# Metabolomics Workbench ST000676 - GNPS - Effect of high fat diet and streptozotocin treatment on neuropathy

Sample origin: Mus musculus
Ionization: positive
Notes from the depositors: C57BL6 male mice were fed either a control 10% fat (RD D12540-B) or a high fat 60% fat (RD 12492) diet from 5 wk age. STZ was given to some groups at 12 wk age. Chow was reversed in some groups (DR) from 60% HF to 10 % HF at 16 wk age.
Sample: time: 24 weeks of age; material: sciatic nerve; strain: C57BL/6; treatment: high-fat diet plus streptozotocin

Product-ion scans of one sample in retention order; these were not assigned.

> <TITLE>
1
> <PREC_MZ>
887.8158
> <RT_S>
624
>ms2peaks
184.0716/0.09 574.4849/0.07 575.4962/0.09 587.5007/0.41 588.5040/0.77 589.5165/0.53 590.5198/1.00 591.5324/0.10 592.5366/0.21 599.5016/0.20
600.5063/0.40 601.5183/0.32 602.5206/0.60 603.5259/0.08 604.5367/0.07 614.5272/0.11 616.5428/0.09 870.7563/0.60

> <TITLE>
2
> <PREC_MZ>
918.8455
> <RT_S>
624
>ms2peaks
88.1131/0.38 612.8812/0.06 613.8895/0.73 614.8928/0.41 615.8914/0.02 915.9101/0.01 918.8430/1.00

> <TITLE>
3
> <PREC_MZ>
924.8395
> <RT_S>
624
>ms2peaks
203.1787/0.06 265.2510/0.03 269.2248/0.07 287.2357/0.12 313.2543/0.05 339.2878/0.15 575.4989/0.06 577.5165/0.25 601.5135/0.11 603.5316/1.00
623.5005/0.04 625.5158/0.68 627.5310/0.09 651.5317/0.25 889.7590/0.05 907.7714/0.49 921.8433/0.04

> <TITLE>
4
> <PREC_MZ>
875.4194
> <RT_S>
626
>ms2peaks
263.2367/0.07 265.2521/0.04 313.2733/0.03 339.2896/0.03 573.4857/0.04 574.4885/0.04 575.4999/1.00 576.5035/0.55 577.5145/0.85 578.5184/0.48
601.5151/0.96 602.5195/0.55 603.5325/0.26 604.5347/0.22 840.7491/0.04 857.7580/0.10 858.7591/0.25 872.9910/0.04

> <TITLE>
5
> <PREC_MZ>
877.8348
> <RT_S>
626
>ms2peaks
263.2367/0.02 264.2408/0.03 265.2488/0.02 575.5014/0.16 576.5066/0.58 577.5101/0.97 578.5156/1.00 579.5247/0.71 580.5275/0.54 601.5177/0.10
602.5223/0.45 603.5254/0.86 604.5293/0.80 605.5410/0.16 606.5432/0.13 842.7582/0.04 860.7693/0.30 874.9930/0.04

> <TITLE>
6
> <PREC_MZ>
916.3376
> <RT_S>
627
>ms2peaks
610.8716/0.09 611.8779/0.66 612.8849/0.60 613.8905/0.29 614.8940/0.04 913.4179/0.01 916.3380/1.00

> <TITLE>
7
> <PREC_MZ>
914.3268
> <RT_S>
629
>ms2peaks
592.5306/0.01 601.5150/0.02 603.5300/0.01 608.8571/0.02 609.8644/0.28 610.8715/0.31 611.8748/0.23 612.8831/0.14 613.8900/0.06 614.8861/0.01
615.5306/0.01 617.5500/0.01 883.7713/0.01 914.3234/1.00

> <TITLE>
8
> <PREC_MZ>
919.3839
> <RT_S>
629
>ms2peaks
612.8824/0.04 613.8903/0.61 614.8940/1.00 615.8960/0.08

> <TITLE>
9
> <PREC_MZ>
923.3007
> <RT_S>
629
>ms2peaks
577.5194/0.01 613.8885/0.01 634.8682/0.01 923.3062/1.00

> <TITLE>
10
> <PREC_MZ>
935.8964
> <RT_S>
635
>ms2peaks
102.1285/1.00 103.0862/0.04 103.1313/0.13 577.5193/0.02 653.5489/0.06

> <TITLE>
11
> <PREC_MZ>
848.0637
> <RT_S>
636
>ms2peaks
184.0709/0.27 548.4754/0.46 549.4811/0.61 550.4815/0.19 550.5040/0.22 551.4921/0.42 573.4625/0.14 573.4841/0.19 574.4939/0.81 575.5026/1.00
576.4686/0.16 576.5018/0.75 576.5458/0.18 577.5267/0.53 602.5273/0.14 603.5430/0.29 662.5978/0.28 760.5568/0.20

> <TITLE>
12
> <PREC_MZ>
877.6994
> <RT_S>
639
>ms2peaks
265.2525/0.05 266.2553/0.02 313.2737/0.02 339.2896/0.02 575.5026/0.27 576.5054/0.42 577.5164/0.84 578.5197/1.00 579.5319/0.20 580.5355/0.32
603.5323/0.68 604.5361/0.89 605.5501/0.06 606.5510/0.12 842.7621/0.02 860.7753/0.15 875.0003/0.05

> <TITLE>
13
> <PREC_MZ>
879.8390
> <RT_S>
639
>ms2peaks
575.5059/0.03 576.5076/0.12 577.5142/0.32 578.5199/0.67 579.5256/1.00 580.5287/0.79 581.5408/0.12 582.5411/0.11 603.5291/0.08 604.5378/0.35
605.5414/0.70 606.5444/0.64 607.5552/0.04 608.5571/0.02 862.7797/0.08 877.0114/0.02

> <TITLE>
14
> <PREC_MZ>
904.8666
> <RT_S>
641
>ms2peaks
265.2509/0.03 266.2558/0.02 576.5039/0.03 577.5115/0.04 578.5200/0.03 579.5258/0.03 601.5179/0.17 602.5212/0.50 603.5279/0.76 604.5356/0.97
605.5398/1.00 606.5526/0.43 607.5550/0.45 630.5508/0.05 631.5556/0.07 869.7827/0.04 887.7959/0.28 901.9321/0.06

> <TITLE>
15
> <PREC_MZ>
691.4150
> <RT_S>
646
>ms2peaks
301.1406/0.30 413.2661/1.00 691.4208/0.35

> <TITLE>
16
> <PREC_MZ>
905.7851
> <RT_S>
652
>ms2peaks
265.2521/0.04 575.5010/0.02 576.5059/0.04 577.5189/0.06 578.5222/0.10 603.5327/0.65 604.5362/0.88 605.5479/0.77 606.5508/1.00 607.5668/0.09
608.5665/0.18 631.5644/0.07 632.5676/0.14 888.8096/0.13 902.9420/0.06

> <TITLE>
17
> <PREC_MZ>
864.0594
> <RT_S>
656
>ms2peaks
563.5376/0.48 564.5408/1.00 566.5493/0.03 576.5023/0.02 577.5229/0.09 578.5233/0.19 589.5517/0.34 590.5571/0.82 592.5660/0.05 603.5374/0.04
604.5375/0.08 605.5360/0.02 846.7990/0.24

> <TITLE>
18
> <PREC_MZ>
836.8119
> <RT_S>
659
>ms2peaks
537.5223/0.58 551.4961/0.04 563.5364/1.00 565.5515/0.11 577.5175/0.16 591.5739/0.04 653.6101/0.04 777.5939/0.07 819.7792/0.15

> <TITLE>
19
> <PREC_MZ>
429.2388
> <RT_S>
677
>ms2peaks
59.0616/0.01 88.1077/0.01 88.1169/0.03 102.1279/0.01 104.9882/0.01 105.0287/0.01 244.9516/0.01 248.9784/0.01 311.9701/0.01 324.9661/0.01
346.2169/0.01 347.0144/0.01 369.2096/0.01 369.2396/0.01 371.1637/0.05 383.3310/0.28 429.2383/1.00

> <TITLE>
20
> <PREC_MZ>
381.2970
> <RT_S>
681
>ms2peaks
60.0833/0.04 102.1279/1.00 103.1312/0.42 149.0225/0.02

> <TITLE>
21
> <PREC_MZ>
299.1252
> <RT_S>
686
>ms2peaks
96.9526/0.30 127.0859/0.05 130.9368/0.60 130.9516/0.08 135.0024/0.08 149.0252/0.07 150.0314/0.06 151.0253/0.19 152.0296/0.28 154.0970/0.06
180.9766/0.15 183.0075/0.07 187.0006/1.00 238.9459/0.06 243.0601/0.46 255.0241/0.14 281.0502/0.12 282.2061/0.10

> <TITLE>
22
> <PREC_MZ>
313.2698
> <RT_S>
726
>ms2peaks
65.0398/0.02 91.0548/0.78 105.0293/0.06 121.0279/0.02 149.0226/1.00 205.0848/0.29 226.9869/0.03 239.0701/0.04 269.0342/0.11 281.2458/0.03
295.2263/0.03 296.1913/0.04 313.2728/0.12

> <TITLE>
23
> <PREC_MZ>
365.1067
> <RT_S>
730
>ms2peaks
59.0613/0.03 88.1127/0.15 128.9528/0.03 149.0233/0.31 185.0380/0.06 203.0515/0.19 205.0888/0.12 263.0189/0.09 264.1354/0.03 278.9352/0.05
279.1603/0.15 304.9395/0.10 304.9656/0.07 320.2949/1.00 320.9735/0.13 330.2466/0.05 347.2827/0.03 348.2691/0.03
